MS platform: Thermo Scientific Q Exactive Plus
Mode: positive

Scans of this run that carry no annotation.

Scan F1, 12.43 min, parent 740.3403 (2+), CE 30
103.039 37
110.036 33
133.086 60
149.023 52
177.112 26
184.044 22
193.050 74
206.058 51
237.076 31
302.079 100
302.580 30
385.092 25
429.117 16
577.135 17

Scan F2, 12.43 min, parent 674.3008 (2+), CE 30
101.060 11
103.039 26
110.036 19
133.086 39
149.023 29
177.112 16
184.044 12
193.050 45
206.058 34
237.076 13
280.066 11
302.079 100
302.580 28
385.092 14

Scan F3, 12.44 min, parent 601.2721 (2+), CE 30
89.060 31
133.086 17
149.023 13
184.044 7
193.050 18
206.058 19
280.065 11
302.079 100
302.580 24
465.176 8
473.689 9
487.188 7
495.702 10
577.134 7

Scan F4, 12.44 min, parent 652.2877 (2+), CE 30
103.039 26
110.036 19
133.086 38
149.024 29
177.112 12
184.044 15
193.050 45
206.058 35
237.076 15
280.065 14
302.079 100
302.580 26
385.092 13
577.133 12

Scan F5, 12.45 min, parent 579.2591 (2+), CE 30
89.060 26
133.086 17
149.024 16
193.050 17
206.058 17
280.065 11
302.079 100
302.580 23
443.162 10
451.676 6
465.176 9
473.689 9
495.702 5
577.134 6

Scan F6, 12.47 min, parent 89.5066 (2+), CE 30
55.935 5
72.938 25
75.496 4
77.999 7
87.004 79
87.506 4
96.009 12
98.512 22
108.958 11
110.020 4
113.964 100
115.964 5
131.974 57
154.990 16

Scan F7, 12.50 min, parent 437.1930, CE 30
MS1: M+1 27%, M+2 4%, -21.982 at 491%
303.119 1
437.193 100

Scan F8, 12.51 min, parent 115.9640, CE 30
51.968 54
60.493 50
69.341 100
93.630 49
97.215 54
97.424 73
101.701 51
105.058 60

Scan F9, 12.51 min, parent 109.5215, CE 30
52.150 21
55.520 21
68.506 100
69.016 26
79.941 21
97.420 23
97.426 49

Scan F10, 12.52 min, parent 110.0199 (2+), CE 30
63.928 16
68.181 100
95.985 15
97.424 60
101.449 19

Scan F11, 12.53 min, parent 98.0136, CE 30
55.055 5
55.935 15
56.943 60
57.935 39
61.949 5
72.938 100
81.070 14
86.007 7
87.004 88
90.948 29
96.009 18

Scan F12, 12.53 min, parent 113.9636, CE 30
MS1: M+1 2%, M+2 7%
69.775 82
69.924 93
87.526 100

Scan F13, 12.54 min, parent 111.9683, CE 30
53.237 25
68.561 100
68.565 52
97.425 70
97.874 24
102.889 29

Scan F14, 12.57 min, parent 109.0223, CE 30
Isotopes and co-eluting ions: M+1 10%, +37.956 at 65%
67.807 93
70.417 100
79.942 90
80.911 79
97.425 91

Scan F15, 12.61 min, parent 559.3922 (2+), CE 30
87.044 38
89.060 79
101.060 38
110.036 20
115.075 12
117.091 100
133.086 55
175.133 39
177.112 19
193.049 20
206.057 17
752.499 15
810.540 23
868.592 19

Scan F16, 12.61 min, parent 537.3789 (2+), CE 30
87.044 30
89.060 53
101.060 19
117.091 100
133.086 36
175.133 31
177.112 16
193.050 13
206.058 14
302.078 11
708.472 16
766.514 21
824.559 22
882.601 14

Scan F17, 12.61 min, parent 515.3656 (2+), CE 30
87.044 26
89.060 48
101.060 17
115.075 10
117.091 100
133.086 31
175.133 28
177.112 11
206.057 9
233.175 9
664.448 11
722.490 17
780.531 18
838.571 11

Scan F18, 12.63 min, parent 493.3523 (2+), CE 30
87.044 26
89.060 45
101.060 13
115.076 9
117.091 100
133.086 26
175.133 30
177.113 12
206.057 7
233.175 9
620.422 10
678.465 18
736.506 23
794.543 12

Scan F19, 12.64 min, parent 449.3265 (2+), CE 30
87.044 17
89.060 23
117.091 100
118.094 6
133.086 17
175.133 25
177.112 7
233.175 11
283.176 7
341.217 7
590.409 11
648.452 19
649.457 6
706.493 16

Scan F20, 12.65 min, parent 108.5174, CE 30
68.676 100
68.680 42
82.756 32
97.423 53

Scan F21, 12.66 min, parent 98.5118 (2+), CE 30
55.935 16
56.943 55
57.933 13
57.935 91
68.577 14
68.580 15
72.938 100
81.070 15
87.004 51
90.948 25
96.010 14
97.010 16
113.964 51
131.974 25

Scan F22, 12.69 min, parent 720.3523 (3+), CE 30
149.023 47
177.112 31
184.044 37
193.050 94
206.058 75
206.559 17
237.076 30
281.102 25
302.079 56
302.581 16
385.092 35
398.100 100
398.601 45
429.118 20

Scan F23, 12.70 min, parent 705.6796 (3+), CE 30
149.023 43
177.112 38
184.044 38
193.049 83
206.057 75
206.560 17
237.076 26
281.102 22
302.079 51
302.581 17
385.092 34
398.100 100
398.602 38
577.131 14

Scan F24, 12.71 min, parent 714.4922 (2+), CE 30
109.101 1
119.085 4
121.101 1
133.086 1
193.049 1
211.206 2
252.269 8
264.269 6
282.279 100
283.283 7
300.290 49
301.293 3
415.211 1
714.495 2

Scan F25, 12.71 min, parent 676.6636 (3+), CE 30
149.023 30
177.112 23
184.044 37
193.050 54
206.058 57
237.076 20
281.102 16
302.079 37
302.580 13
325.129 12
385.092 24
398.100 100
398.602 46
399.103 12

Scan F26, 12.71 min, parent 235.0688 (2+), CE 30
91.054 7
105.070 6
107.085 88
108.089 6
119.085 7
135.080 100
136.084 8
144.958 12
162.969 7
207.010 18
209.026 9
225.021 24
248.037 5
249.020 12

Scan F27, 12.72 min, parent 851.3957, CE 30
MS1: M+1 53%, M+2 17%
437.193 100
438.197 16

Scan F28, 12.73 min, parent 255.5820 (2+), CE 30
107.086 56
108.089 4
119.086 6
135.080 100
136.084 9
144.958 8
162.969 4
200.984 5
207.010 13
209.027 4
225.021 18
248.037 4
249.021 12
267.031 4

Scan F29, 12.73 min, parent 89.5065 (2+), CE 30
55.935 5
72.938 26
75.496 4
77.999 7
87.004 79
87.506 4
96.009 13
98.512 22
108.958 12
110.020 4
113.964 100
115.964 5
131.974 62
154.990 18

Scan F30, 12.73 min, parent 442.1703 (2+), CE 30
69.034 9
107.086 20
119.086 100
135.080 71
200.984 8
207.010 9
225.021 13
241.062 42
241.563 8
281.138 8
308.098 19
335.058 9
353.068 8
469.131 10
